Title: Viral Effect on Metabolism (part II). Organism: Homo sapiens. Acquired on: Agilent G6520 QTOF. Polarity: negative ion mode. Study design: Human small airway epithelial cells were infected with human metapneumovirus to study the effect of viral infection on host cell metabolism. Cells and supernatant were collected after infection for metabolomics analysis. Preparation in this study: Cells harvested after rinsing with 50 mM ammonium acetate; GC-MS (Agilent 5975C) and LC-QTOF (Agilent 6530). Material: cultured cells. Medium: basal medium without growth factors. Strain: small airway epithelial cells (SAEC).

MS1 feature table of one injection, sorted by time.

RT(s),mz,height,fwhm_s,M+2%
133,313.231,2.1e3,15,-
133,307.012,1.9e3,8,-
133,439.116,1.7e3,6,-
133,347.013,1.7e3,22,-
133,277.060,1.5e3,8,-
134,323.108,2.4e3,14,-
134,171.086,2.3e3,12,-
134,353.205,2.1e3,11,-
134,139.007,2.0e3,10,-
134,283.187,1.7e3,13,-
134,287.217,1.6e3,13,-
134,245.045,1.6e3,25,-
134,553.276,1.5e3,12,-
134,180.997,1.4e3,13,-
134,254.906,1.4e3,18,-
134,303.202,1.3e3,9,-
134,504.234,1.2e3,13,-
134,427.105,1.2e3,12,-
134,203.053,1.2e3,6,-
135,299.256,2.4e3,17,-
135,128.035,2.4e3,15,-
135,291.156,2.4e3,16,-
135,271.078,2.4e3,14,-
135,269.138,1.9e3,7,-
135,345.013,1.9e3,4,-
135,391.085,1.8e3,17,-
135,242.216,1.6e3,15,-
135,433.077,1.6e3,11,-
135,184.019,1.5e3,13,-
135,163.062,1.4e3,10,-
135,491.216,1.4e3,13,-
135,327.004,1.3e3,10,-
135,352.216,1.2e3,7,-
135,465.051,1.2e3,8,-
136,173.078,2.3e3,18,-
136,143.901,2.2e3,15,-
136,181.071,2.2e3,15,-
136,251.131,1.9e3,13,-
136,254.220,1.8e3,20,-
136,149.991,1.8e3,13,-
136,98.952,1.5e3,32,-
136,137.936,1.4e3,14,-
136,381.370,1.3e3,22,-
136,173.116,1.3e3,12,-
137,234.043,2.5e3,10,-
137,170.003,2.1e3,15,-
137,187.096,1.7e3,22,-
137,383.123,1.7e3,6,-
137,134.006,1.5e3,15,-
137,176.929,1.4e3,20,-
137,130.991,1.3e3,18,-
137,280.992,1.3e3,9,-
138,969.003,2.5e3,17,-
138,195.039,1.9e3,19,-
138,383.349,1.5e3,15,-
138,333.004,1.3e3,12,-
139,351.218,2.4e3,14,-
139,581.957,1.7e3,17,-
139,691.976,1.6e3,21,-
139,1031.980,1.2e3,23,-
139,126.012,1.2e3,12,-
140,176.984,2.2e3,11,-
140,783.004,1.6e3,15,-
140,229.049,1.5e3,6,-
140,307.017,1.5e3,14,-
140,129.055,1.2e3,13,-
140,942.001,1.2e3,7,-
141,213.056,2.4e3,5,-
141,896.016,1.7e3,15,-
141,706.994,1.6e3,51,-
141,163.059,1.6e3,9,-
141,185.153,1.6e3,38,-
141,299.057,1.6e3,7,-
141,310.903,1.6e3,11,-
141,292.998,1.4e3,6,-
141,1008.032,1.3e3,16,-
141,339.323,1.2e3,17,-
141,827.988,1.2e3,19,-
141,332.999,1.2e3,10,-
142,330.994,2.5e3,12,-
142,279.231,2.4e3,20,-
142,257.236,2.1e3,9,-
142,352.855,1.9e3,34,-
142,693.973,1.6e3,12,-
142,213.185,1.6e3,28,-
142,301.214,1.5e3,8,-
142,994.031,1.2e3,17,-
143,867.003,2.5e3,15,-
143,727.992,2.4e3,19,-
143,112.986,2.0e3,21,-
143,282.252,1.9e3,24,-
143,127.003,1.8e3,19,-
143,383.127,1.7e3,21,-
143,228.204,1.6e3,30,-
144,129.091,2.0e3,25,-
144,257.048,1.9e3,14,-
144,866.007,1.9e3,17,-
144,383.120,1.9e3,23,-
144,138.021,1.6e3,20,-
144,840.011,1.4e3,12,-
144,437.269,1.2e3,4,-
145,369.105,2.5e3,8,-
145,248.176,1.6e3,3,-
145,497.287,1.6e3,8,-
145,315.252,1.5e3,65,-
145,487.284,1.5e3,8,-
145,473.284,1.5e3,10,-
145,472.250,1.2e3,14,-
146,447.272,2.1e3,84,-
146,390.251,1.8e3,11,-
146,212.074,1.4e3,16,-
146,388.816,1.4e3,58,-
146,449.285,1.3e3,35,-
150,275.219,2.2e3,9,-
150,194.935,1.9e3,5,-
152,894.944,2.4e3,9,-
154,233.001,1.7e3,6,-
156,580.959,1.3e3,9,-
157,194.939,2.1e3,38,-
157,419.246,1.2e3,19,-
157,117.000,1.2e3,24,-
158,157.030,1.4e3,40,-
158,267.232,1.3e3,14,-
160,248.054,2.2e3,14,-
161,307.015,1.9e3,14,-
161,289.074,1.6e3,15,-
161,287.047,1.6e3,26,-
162,594.962,2.5e3,23,-
162,411.106,1.2e3,19,-
162,242.216,1.2e3,7,-
163,255.087,2.1e3,22,-
163,265.027,1.7e3,46,-
163,263.104,1.5e3,12,-
163,580.963,1.2e3,20,-
164,530.964,1.5e3,24,-
164,212.072,1.3e3,42,-
165,494.968,2.2e3,38,-
165,254.075,1.7e3,41,-
165,215.039,1.6e3,18,-
165,257.044,1.4e3,21,-
165,465.332,1.1e3,19,-
166,444.972,2.3e3,43,-
166,192.071,1.7e3,11,-
166,289.072,1.6e3,7,-
166,261.122,1.2e3,19,-
168,480.970,1.9e3,30,-
168,395.258,1.4e3,30,-
168,185.155,1.4e3,35,-
168,208.936,1.3e3,43,-
168,309.086,1.2e3,6,-
168,195.043,1.2e3,21,-
169,383.117,1.7e3,4,-
169,409.276,1.4e3,31,-
169,461.291,1.2e3,15,-
170,220.068,2.0e3,10,-
170,432.262,1.5e3,33,-
170,276.049,1.2e3,25,-
172,430.974,2.2e3,38,-
172,255.025,2.1e3,33,-
172,156.953,1.4e3,11,-
173,210.920,1.4e3,17,-
173,309.080,1.2e3,39,-
173,429.125,1.2e3,6,-
173,117.002,1.2e3,7,-
174,286.047,2.5e3,109,-
174,307.015,1.9e3,23,-
175,316.062,1.4e3,51,-
176,194.986,2.0e3,72,-
176,257.048,1.6e3,23,-
176,287.043,1.3e3,11,-
177,233.001,2.5e3,19,-
177,367.356,1.2e3,36,-
178,443.090,1.5e3,10,-
179,145.033,1.5e3,33,-
180,365.258,1.5e3,16,-
180,258.921,1.4e3,50,-
180,311.294,1.3e3,47,-
180,250.035,1.2e3,28,-
181,262.073,2.4e3,47,-
182,461.289,1.5e3,25,-
183,344.995,1.8e3,30,-
183,289.117,1.3e3,20,-
184,234.048,1.6e3,30,-
184,316.065,1.3e3,14,-
184,388.132,1.2e3,16,-
186,327.018,2.1e3,11,-
187,215.036,1.8e3,18,-
187,530.963,1.2e3,36,-
188,244.985,1.3e3,71,-
190,344.987,2.0e3,9,-
190,365.255,1.6e3,13,-
190,210.918,1.5e3,17,-
190,352.090,1.3e3,10,-
190,423.100,1.3e3,54,-
191,282.254,1.2e3,16,-
192,439.272,1.8e3,11,-
192,383.120,1.7e3,33,-
192,483.299,1.5e3,12,-
192,287.045,1.5e3,39,-
192,386.817,1.5e3,264,-
193,297.152,1.6e3,63,-
194,289.074,1.6e3,31,-
194,335.222,1.6e3,7,-
194,255.071,1.2e3,10,-
194,469.284,1.2e3,10,-
194,527.313,1.2e3,8,-
195,425.257,1.9e3,10,-
195,653.304,1.3e3,10,-
196,132.013,1.9e3,266,-
196,307.014,1.7e3,9,-
196,469.278,1.5e3,13,-
197,257.046,1.9e3,24,-
197,391.235,1.4e3,31,-
197,411.241,1.3e3,11,-
198,444.972,2.1e3,143,-
198,369.103,1.4e3,60,-
199,429.123,2.3e3,52,-
199,322.212,1.2e3,10,-
200,380.976,2.3e3,218,-
200,323.197,2.1e3,10,-
200,254.075,1.8e3,126,-
200,210.920,1.3e3,21,-
200,267.229,1.3e3,16,-
201,195.047,1.6e3,15,-
201,327.018,1.4e3,8,-
201,250.035,1.3e3,16,-
202,397.225,1.5e3,12,-
203,323.193,2.2e3,7,-
203,280.991,1.8e3,7,-
203,464.269,1.6e3,12,-
204,312.986,1.4e3,53,-
204,352.036,1.3e3,50,-
204,273.023,1.2e3,14,-
205,353.198,1.9e3,11,-
205,347.011,1.3e3,87,-
206,427.122,2.0e3,55,-
206,334.144,1.9e3,60,-
206,365.256,1.5e3,14,-
207,171.103,1.6e3,54,-
207,228.205,1.4e3,82,-
209,397.136,2.4e3,170,-
209,257.049,1.8e3,25,-
209,383.126,1.7e3,6,-
209,395.387,1.5e3,14,-
209,212.073,1.5e3,35,-
209,195.045,1.4e3,16,-
209,210.072,1.2e3,55,-
210,279.229,1.3e3,23,-
210,267.232,1.2e3,19,-
212,653.301,1.7e3,10,-
212,145.033,1.3e3,43,-
213,475.225,1.7e3,14,-
214,381.371,1.4e3,21,-
214,157.032,1.3e3,38,-
215,250.145,2.0e3,12,-
216,194.939,1.9e3,225,-
216,263.103,1.8e3,52,-
216,419.237,1.2e3,15,-
217,432.263,2.4e3,125,-
217,388.136,1.5e3,60,-
217,443.089,1.2e3,9,-
219,365.263,1.5e3,7,-
219,377.187,1.3e3,9,-
219,242.219,1.2e3,48,-
219,257.239,1.2e3,33,-
220,271.030,2.5e3,9,-
220,233.001,2.4e3,42,-
221,272.079,1.6e3,10,-
221,459.309,1.3e3,21,-
221,353.342,1.2e3,12,-
222,267.230,1.3e3,10,-
223,312.985,1.5e3,7,-
224,257.046,1.9e3,26,-
224,473.286,1.1e3,6,-
225,215.040,1.8e3,9,-
225,267.032,1.2e3,43,-
225,157.033,1.2e3,13,-
226,365.259,1.6e3,7,-
226,294.981,1.2e3,4,-
227,447.274,1.4e3,9,-
227,351.221,1.2e3,20,-
227,267.231,1.2e3,17,-
228,339.327,2.2e3,12,-
228,263.100,1.8e3,41,-
228,265.030,1.7e3,74,-
228,250.041,1.3e3,11,-
228,145.033,1.2e3,32,-
229,291.102,2.5e3,72,-
229,307.158,1.4e3,22,-
230,156.949,1.3e3,13,-
231,347.087,1.3e3,39,-
231,325.311,1.2e3,9,-
232,135.971,1.5e3,114,-
232,407.276,1.4e3,36,-
232,339.200,1.3e3,8,-
232,275.218,1.2e3,45,-
234,255.026,2.1e3,46,-
234,185.154,1.5e3,96,-
234,443.089,1.4e3,12,-
235,344.999,1.7e3,38,-
235,295.182,1.2e3,10,-
236,195.045,1.4e3,9,-
237,365.258,1.7e3,14,-
237,244.986,1.5e3,37,-
237,352.034,1.3e3,16,-
238,366.051,1.2e3,78,-
239,361.185,1.2e3,12,-
240,352.092,1.4e3,59,-
241,176.983,1.7e3,41,-
241,195.049,1.4e3,4,-
241,277.054,1.3e3,39,-
241,347.084,1.2e3,12,-
242,297.270,1.6e3,5,-
242,210.919,1.3e3,21,-
243,327.015,2.2e3,147,-
243,234.052,1.4e3,14,-
243,295.175,1.3e3,9,-
244,418.248,1.4e3,94,-
244,157.031,1.4e3,16,-
244,273.020,1.2e3,18,-
245,461.290,1.6e3,110,-
245,305.036,1.2e3,19,-
246,261.127,1.5e3,15,-
246,287.043,1.2e3,7,-
247,297.276,1.7e3,5,-
247,156.948,1.4e3,39,-
247,423.101,1.2e3,21,-
248,416.267,2.1e3,83,-
248,316.064,1.3e3,64,-
248,434.284,1.2e3,11,-
250,257.047,1.8e3,45,-
250,194.986,1.8e3,40,-
250,178.046,1.3e3,183,-
251,495.329,1.9e3,10,-
251,361.190,1.3e3,63,-
252,171.103,2.4e3,27,-
252,509.347,2.3e3,13,-
252,352.037,1.5e3,96,-
253,289.117,1.3e3,12,-
253,208.934,1.2e3,87,-
254,365.264,2.3e3,8,-
254,210.918,1.5e3,36,-
254,297.149,1.3e3,20,-
254,187.098,1.2e3,17,-
255,233.001,2.4e3,21,-
255,212.072,1.1e3,16,-
256,388.815,1.5e3,185,-
257,276.050,1.6e3,107,-
257,352.088,1.4e3,5,-
258,275.052,1.2e3,8,-
259,213.185,1.2e3,50,-
259,361.190,1.2e3,38,-
260,285.264,2.4e3,22,-
260,289.074,1.7e3,145,-
260,449.281,1.2e3,17,-
260,407.274,1.2e3,10,-
261,258.921,1.4e3,84,-
261,347.012,1.2e3,38,-
262,443.088,1.4e3,26,-
262,301.073,1.2e3,26,-
264,295.177,1.2e3,27,-
265,277.052,1.5e3,30,-
265,475.295,1.3e3,13,-
268,263.104,2.1e3,11,-
268,287.044,1.6e3,44,-
269,337.234,2.5e3,74,-
269,481.318,2.0e3,17,-
269,449.283,1.6e3,33,-
270,307.014,2.1e3,54,-
270,383.121,1.7e3,110,-
270,467.298,1.5e3,11,-
270,117.000,1.4e3,82,-
270,250.037,1.3e3,33,-
271,388.133,1.7e3,73,-
271,297.153,1.5e3,19,-
271,352.092,1.5e3,12,-
271,372.111,1.4e3,86,-
271,467.303,1.3e3,9,-
271,304.169,1.2e3,32,-
271,273.017,1.2e3,16,-
272,195.049,1.5e3,13,-
272,235.001,1.3e3,20,-
272,316.061,1.3e3,9,-
272,434.278,1.2e3,6,-
273,267.231,1.6e3,158,-
273,418.253,1.2e3,6,-
274,255.025,2.2e3,53,-
274,297.244,1.9e3,22,-
274,234.048,1.7e3,73,-
274,377.189,1.4e3,48,-
275,459.311,1.3e3,7,-
276,301.218,2.2e3,26,-
276,254.220,1.4e3,15,-
276,275.053,1.3e3,18,-
276,391.085,1.2e3,7,-
277,157.032,1.2e3,50,-
278,171.102,1.5e3,24,-
279,352.095,1.3e3,9,-
281,257.049,1.7e3,13,-
281,145.034,1.4e3,30,-
